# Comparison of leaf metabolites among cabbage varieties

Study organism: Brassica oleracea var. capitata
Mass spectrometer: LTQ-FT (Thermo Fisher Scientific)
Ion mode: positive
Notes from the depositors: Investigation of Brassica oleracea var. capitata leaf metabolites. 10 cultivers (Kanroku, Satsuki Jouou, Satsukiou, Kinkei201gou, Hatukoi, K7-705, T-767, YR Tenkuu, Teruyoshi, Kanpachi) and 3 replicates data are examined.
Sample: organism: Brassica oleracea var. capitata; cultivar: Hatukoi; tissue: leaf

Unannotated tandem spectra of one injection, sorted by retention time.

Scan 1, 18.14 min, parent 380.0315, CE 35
Product m/z,rel_int
311.9368,999

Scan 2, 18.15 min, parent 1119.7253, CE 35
Product m/z,rel_int
1102.2252,999
1100.9749,207
956.9963,237
927.8624,322
899.3083,756
888.0099,739
732.6998,912
540.2264,281

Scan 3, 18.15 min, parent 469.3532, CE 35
Product m/z,rel_int
452.9610,289
452.1624,297
451.1990,690
440.2997,244
429.4081,458
427.0081,314
425.0912,734
411.7136,355
410.2092,999
387.2957,230
381.0475,532
370.0940,431
352.2426,119
351.1385,142
347.9312,734
340.2942,332
334.8638,407
330.1041,532
328.9447,371
323.8594,241
322.1210,284
305.0401,384
289.2162,146
263.1441,112
261.1862,120
255.1182,147
225.0947,142
220.9967,192

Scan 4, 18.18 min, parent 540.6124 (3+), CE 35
Product m/z,rel_int
788.3265,388
736.3102,999
680.7967,300
557.3203,106
529.4510,123
526.1995,162
522.8256,732
522.0986,492
496.4056,210
471.6498,125
465.1552,141
440.6990,435
419.0402,255
410.9714,481
408.8539,123
379.3159,222
378.2249,488
370.0159,197
359.9378,181
358.2139,124
349.0770,107
347.0922,433
345.2184,152
327.1638,116
325.9071,111
244.8218,477
230.9824,172
229.1979,253

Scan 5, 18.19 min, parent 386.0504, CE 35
Product m/z,rel_int
311.0584,96
256.9752,999
240.0362,78
209.0137,97

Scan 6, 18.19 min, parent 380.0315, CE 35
Product m/z,rel_int
311.9681,999

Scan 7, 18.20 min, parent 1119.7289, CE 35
Product m/z,rel_int
987.1215,310
817.7954,361
765.2873,999
665.3213,496

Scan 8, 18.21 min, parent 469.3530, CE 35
Product m/z,rel_int
451.0212,130
445.0907,49
439.1837,71
433.2422,79
427.7472,60
427.0097,97
409.9997,420
405.8938,65
351.2345,56
348.0304,498
346.7777,229
339.3255,114
337.1317,100
334.3247,116
330.1814,999
329.1999,196
327.2923,58
323.8169,90
321.9170,66
319.1729,75
318.3043,260
317.0528,119
308.2980,114
299.7688,91
224.1603,101
222.9166,67
219.2118,51
137.0328,87

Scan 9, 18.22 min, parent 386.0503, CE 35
Product m/z,rel_int
310.9898,113
257.0155,999
239.9268,80
209.0260,95

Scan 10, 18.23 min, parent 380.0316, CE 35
Product m/z,rel_int
311.9271,999

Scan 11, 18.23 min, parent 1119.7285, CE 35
Product m/z,rel_int
1101.3069,380
1086.6189,999
1055.5044,81
1008.4708,140
722.3104,310

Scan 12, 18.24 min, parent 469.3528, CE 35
Product m/z,rel_int
460.5421,153
450.8195,114
446.1276,95
440.1462,95
425.2255,102
410.0894,748
387.8564,78
384.1320,58
370.9266,75
370.1832,112
361.2339,135
347.9134,685
346.9964,445
341.9386,70
340.2523,262
338.1911,152
330.2770,999
324.1487,179
322.1551,85
318.2137,332
317.2360,126
308.1519,398
307.0898,66
269.9966,73
263.1445,69
239.7298,67
223.9923,134
222.7736,95

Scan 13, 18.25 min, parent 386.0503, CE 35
Product m/z,rel_int
311.0398,89
257.0710,999
239.9976,77
208.9915,96

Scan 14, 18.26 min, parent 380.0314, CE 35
Product m/z,rel_int
311.9335,999
310.9676,37

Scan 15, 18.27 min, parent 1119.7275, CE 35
Product m/z,rel_int
1055.6403,868
910.6066,625
831.4492,581
609.2324,999

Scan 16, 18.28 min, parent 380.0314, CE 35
Product m/z,rel_int
311.9305,999

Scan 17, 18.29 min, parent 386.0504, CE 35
Product m/z,rel_int
310.9797,118
257.0163,999
239.9893,93
208.9170,76

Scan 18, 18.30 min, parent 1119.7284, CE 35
Product m/z,rel_int
1092.2578,940
1013.2180,469
1011.3875,716
978.4028,440
969.9088,551
913.4277,599
649.8591,999

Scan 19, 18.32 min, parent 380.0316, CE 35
Product m/z,rel_int
311.8871,999

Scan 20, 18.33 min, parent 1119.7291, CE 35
Product m/z,rel_int
1087.8713,590
1075.4847,182
1005.8281,999
907.5250,340
810.0530,371
787.8026,365

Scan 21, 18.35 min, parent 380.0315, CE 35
Product m/z,rel_int
311.9163,999

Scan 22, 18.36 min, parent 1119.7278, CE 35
Product m/z,rel_int
1042.5405,999
1028.0144,398
1001.2041,229
668.1334,229
649.2424,904
387.1147,408

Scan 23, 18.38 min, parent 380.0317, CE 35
Product m/z,rel_int
311.9524,999

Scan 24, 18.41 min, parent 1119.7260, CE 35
Product m/z,rel_int
1087.2743,999
1071.1155,508
887.4751,649
810.5916,811
722.5698,230
503.5047,312

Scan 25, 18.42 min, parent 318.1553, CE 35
Product m/z,rel_int
301.1826,830
300.1998,973
282.9564,34
259.2690,34
258.2206,297
240.2142,44
239.2115,32
201.0422,42
175.1631,999
158.1378,629
157.1559,220
144.0710,285

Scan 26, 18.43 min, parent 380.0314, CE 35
Product m/z,rel_int
311.9556,999

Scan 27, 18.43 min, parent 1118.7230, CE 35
Product m/z,rel_int
1075.8188,229
1074.4392,154
969.4125,261
956.1793,201
913.3843,371
815.8649,667
747.8621,794
674.2269,422
665.2162,217
586.6957,999

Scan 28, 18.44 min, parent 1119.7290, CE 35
Product m/z,rel_int
1101.5281,265
1093.0483,534
987.0350,999
909.5542,699
834.8845,366
563.2969,399

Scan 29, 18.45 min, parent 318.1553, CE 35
Product m/z,rel_int
301.1367,787
300.1501,919
259.1947,47
258.0362,285
201.2228,49
175.1656,999
158.1366,549
157.1456,190

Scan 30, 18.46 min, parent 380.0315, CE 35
Product m/z,rel_int
311.9398,999

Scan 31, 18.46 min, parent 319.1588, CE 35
Product m/z,rel_int
302.2031,394
301.1285,999
300.1641,671
259.1681,150
258.1442,166
240.1448,37
201.2146,60
176.2078,218
175.1126,863
158.1506,589
157.1709,207
145.1489,118
144.1013,247
139.1244,31

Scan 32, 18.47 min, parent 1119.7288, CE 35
Product m/z,rel_int
1075.4036,817
1033.9022,999
915.3086,209
910.3837,638
590.5599,344
587.2885,435
516.0400,603
359.3203,192

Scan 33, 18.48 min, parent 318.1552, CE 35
Product m/z,rel_int
301.1573,871
300.1730,913
283.0720,41
259.1686,42
258.1305,268
240.1641,31
201.0904,42
175.1531,999
158.1084,581
157.1021,232
144.1402,280

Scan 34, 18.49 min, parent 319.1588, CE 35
Product m/z,rel_int
302.2366,382
301.1822,999
300.1717,634
284.0567,32
259.1212,152
258.1503,152
240.1887,48
201.1601,43
176.1561,222
175.1713,897
159.1340,118
158.1372,595
157.1713,208
144.1320,270
139.1786,33

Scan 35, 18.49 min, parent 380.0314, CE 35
Product m/z,rel_int
311.9189,999

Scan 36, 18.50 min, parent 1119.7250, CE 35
Product m/z,rel_int
1090.6179,647
1077.1174,148
1075.8313,537
1055.9734,283
977.3818,749
927.9293,517
855.2097,999
795.7986,860
764.8112,497
590.9366,179

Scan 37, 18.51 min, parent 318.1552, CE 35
Product m/z,rel_int
301.2601,750
300.1682,882
283.1002,33
259.2126,37
258.1129,286
240.2197,39
201.1704,52
175.1590,999
158.1254,599
157.1049,196
144.1797,306
139.1060,32

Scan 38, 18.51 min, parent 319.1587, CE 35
Product m/z,rel_int
302.1235,336
301.1281,999
300.1516,734
259.0902,123
258.1737,203
240.1643,50
201.2141,58
175.1360,940
158.1558,586
157.1811,228
145.1261,59
144.0657,277

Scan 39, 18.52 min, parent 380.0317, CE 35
Product m/z,rel_int
311.9457,999

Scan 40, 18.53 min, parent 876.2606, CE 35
Product m/z,rel_int
801.3349,37
652.1251,68
575.2228,40
530.8566,999
369.0812,535
351.0573,162
345.8662,39
263.2010,32

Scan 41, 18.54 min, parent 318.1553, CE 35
Product m/z,rel_int
301.2651,753
300.2178,944
259.2053,32
258.1262,268
240.1972,33
239.0906,36
201.1384,52
175.1660,999
158.1270,487
157.1756,226

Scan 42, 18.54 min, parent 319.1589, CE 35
Product m/z,rel_int
302.2055,340
301.1367,999
300.1627,603
259.1090,150
258.0884,180
240.1927,41
201.0912,35
176.1167,225
175.1586,872
159.1575,126
158.1280,540
157.1384,193
145.1534,88
144.0506,271

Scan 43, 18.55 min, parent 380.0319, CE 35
Product m/z,rel_int
311.9568,999

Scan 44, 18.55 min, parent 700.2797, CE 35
Product m/z,rel_int
682.2540,85
681.2074,47
626.2415,56
585.2657,34
559.3304,96
558.6605,50
538.2213,43
520.0513,128
518.9828,41
490.2541,36
375.8984,32
358.9776,67
358.3185,149
357.3155,47
341.1028,719
323.2570,123
291.2632,69
271.3214,65
234.8694,999
231.1117,63
204.9189,94

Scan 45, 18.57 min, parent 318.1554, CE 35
Product m/z,rel_int
301.1511,819
300.1275,974
259.2412,36
258.1135,303
240.1672,48
201.2384,39
175.2040,999
158.1901,600
157.1613,215
144.1766,319

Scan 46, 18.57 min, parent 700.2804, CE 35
Product m/z,rel_int
682.1925,32
679.4857,138
651.4666,49
608.1373,56
520.1097,216
490.2224,34
358.9014,89
357.9221,50
341.8722,67
341.0352,817
323.2174,118
315.8262,34
293.2101,35
291.2578,66
279.3430,54
276.2180,31
239.1079,56
235.0246,999
204.7812,82

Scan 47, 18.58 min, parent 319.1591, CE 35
Product m/z,rel_int
302.1749,277
301.1704,985
300.1535,822
284.0921,33
259.1677,135
258.1326,220
240.2295,42
201.2130,42
176.1450,166
175.1536,999
159.1273,89
158.1122,656
157.1212,225
145.0941,75
144.1077,294
112.1446,40

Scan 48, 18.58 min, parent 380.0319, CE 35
Product m/z,rel_int
311.9022,999

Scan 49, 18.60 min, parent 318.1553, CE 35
Product m/z,rel_int
301.1620,751
300.1684,999
259.1976,34
258.0735,294
240.1158,31
239.2357,31
201.2377,66
175.1308,956
158.1338,599
157.1802,230
144.1188,316
139.0597,34

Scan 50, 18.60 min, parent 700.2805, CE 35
Product m/z,rel_int
683.4724,93
682.5854,32
681.7610,48
635.8384,122
520.3966,67
519.5909,74
518.7186,79
453.3920,45
358.7435,184
357.7251,181
341.1819,805
323.2865,165
291.1687,205
279.0319,45
271.0606,107
258.8990,55
235.0459,999
234.2200,83
205.0244,179

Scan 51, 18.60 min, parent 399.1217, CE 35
Product m/z,rel_int
279.1270,32
237.0460,999
160.1344,283
